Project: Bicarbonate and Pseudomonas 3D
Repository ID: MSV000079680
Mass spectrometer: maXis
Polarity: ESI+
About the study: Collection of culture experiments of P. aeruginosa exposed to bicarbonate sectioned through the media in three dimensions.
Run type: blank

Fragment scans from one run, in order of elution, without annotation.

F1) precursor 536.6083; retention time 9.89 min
98.067	13
123.123	20
132.107	14
133.086	14
137.130	14
140.067	15
165.089	14
166.101	14
196.099	14
197.047	13
225.136	14
251.077	13
254.287	13
255.299	13
256.265	19
264.267	34
268.297	16
270.314	23
282.280	14
284.296	32
336.805	13
426.802	19
482.689	17
517.474	15
520.562	15
522.530	15
534.397	13
536.609	100

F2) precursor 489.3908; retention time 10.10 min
117.078	76
118.083	43
121.100	54
124.090	91
135.114	46
137.130	55
139.076	100
151.110	56
153.091	48
165.104	57
205.120	62
206.100	44
220.215	45
261.212	54
270.316	50
279.092	48
310.312	47
313.264	47
361.345	44
441.293	51
443.340	50
443.370	44
444.443	48
445.356	44
486.500	55
487.365	56
487.441	53
489.386	98

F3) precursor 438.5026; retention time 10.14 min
83.084	3
86.106	3
95.087	3
101.070	3
107.107	3
112.120	3
123.083	2
125.129	3
130.919	2
144.140	3
149.023	3
150.066	3
161.126	3
175.142	5
186.230	4
210.146	2
214.087	3
214.221	3
225.756	3
242.281	4
306.176	3
308.811	3
371.174	3
393.420	3
395.160	3
401.357	2
435.905	2
438.503	100

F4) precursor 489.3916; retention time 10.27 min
84.080	48
109.074	42
109.101	38
150.108	39
163.146	40
165.117	38
167.108	48
179.178	38
181.120	43
184.067	40
190.097	38
209.154	43
267.262	40
270.317	40
299.284	38
305.284	38
308.341	39
349.369	45
389.205	42
412.485	43
431.299	42
433.370	38
473.501	43
475.246	45
486.499	62
487.381	51
487.407	58
489.385	100

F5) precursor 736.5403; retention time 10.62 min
86.099	11
95.087	23
112.059	12
115.075	9
152.082	10
164.012	19
165.012	11
171.109	9
184.074	100
185.072	18
258.737	9
271.090	9
271.135	9
339.298	10
407.252	9
495.255	11
551.333	15
577.519	17
591.534	11
597.487	13
607.387	9
608.412	11
617.515	11
663.452	10
696.457	9
697.475	9
732.543	9
734.571	13

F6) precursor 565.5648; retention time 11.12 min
83.082	15
85.102	16
137.127	17
255.290	13
261.235	15
264.267	13
268.302	16
282.279	46
282.313	31
283.294	13
284.301	14
299.304	14
300.314	15
307.270	17
309.325	25
310.314	100
311.310	17
312.350	14
328.344	22
333.279	15
427.332	15
510.568	22
520.574	18
521.585	15
523.573	25
535.424	13
549.573	14
563.387	15

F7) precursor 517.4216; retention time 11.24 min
94.067	42
96.081	69
102.092	48
109.076	49
122.056	51
124.085	48
131.074	54
135.084	42
151.144	44
166.102	53
175.111	49
179.140	64
187.116	59
191.145	52
212.059	67
221.116	42
247.089	49
261.097	45
270.283	53
303.241	46
361.273	52
488.269	52
500.219	52
515.147	76
515.365	100
515.399	46
515.442	75
515.525	61

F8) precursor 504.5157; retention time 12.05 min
88.077	22
99.044	22
102.088	26
112.097	32
113.059	23
123.119	32
124.088	23
127.074	26
130.161	23
144.143	25
149.135	22
160.819	32
242.292	25
256.266	92
263.196	24
284.298	44
284.351	26
289.219	37
292.755	23
301.174	27
340.348	22
367.307	25
409.174	26
457.402	25
459.301	21
494.872	26
501.425	32
504.515	100

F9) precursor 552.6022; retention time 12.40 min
81.067	15
83.972	12
86.098	18
101.075	18
124.086	13
149.134	13
154.103	14
177.107	16
200.052	17
210.212	14
254.284	29
255.287	12
266.283	13
282.315	23
296.161	14
408.452	14
465.517	13
484.269	14
505.459	12
508.542	97
509.422	12
509.545	100
510.559	27
520.572	22
532.547	19
549.427	12
550.625	83
552.600	49

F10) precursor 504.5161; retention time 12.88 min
85.102	9
122.096	14
124.085	11
132.077	10
161.129	10
164.036	10
167.106	11
167.131	11
184.207	13
201.137	11
242.290	12
256.117	9
256.262	33
256.300	10
270.318	20
284.294	11
284.337	10
294.315	10
357.333	11
387.193	15
405.339	10
433.523	11
472.434	9
484.999	12
488.520	9
499.784	9
501.433	10
504.514	100

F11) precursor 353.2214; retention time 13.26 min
68.086	4
107.064	4
121.076	4
124.089	15
131.060	4
140.140	4
148.088	78
149.089	12
157.062	4
162.104	3
172.085	10
174.082	5
180.906	4
184.077	9
190.100	4
191.107	4
213.085	4
213.111	8
229.148	7
230.140	100
231.130	8
231.139	9
254.140	6
255.127	5
271.163	6
272.172	4
308.149	4
310.131	3

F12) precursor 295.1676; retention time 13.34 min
107.062	11
115.965	13
118.870	11
119.954	28
121.922	12
131.058	13
146.082	13
156.060	11
166.110	10
166.923	11
168.839	11
171.929	11
176.014	10
181.061	10
182.970	13
190.928	12
196.083	13
210.103	19
213.112	100
214.116	19
227.091	13
237.114	34
238.111	18
252.120	18
252.874	10
278.136	12
279.139	14
293.177	11
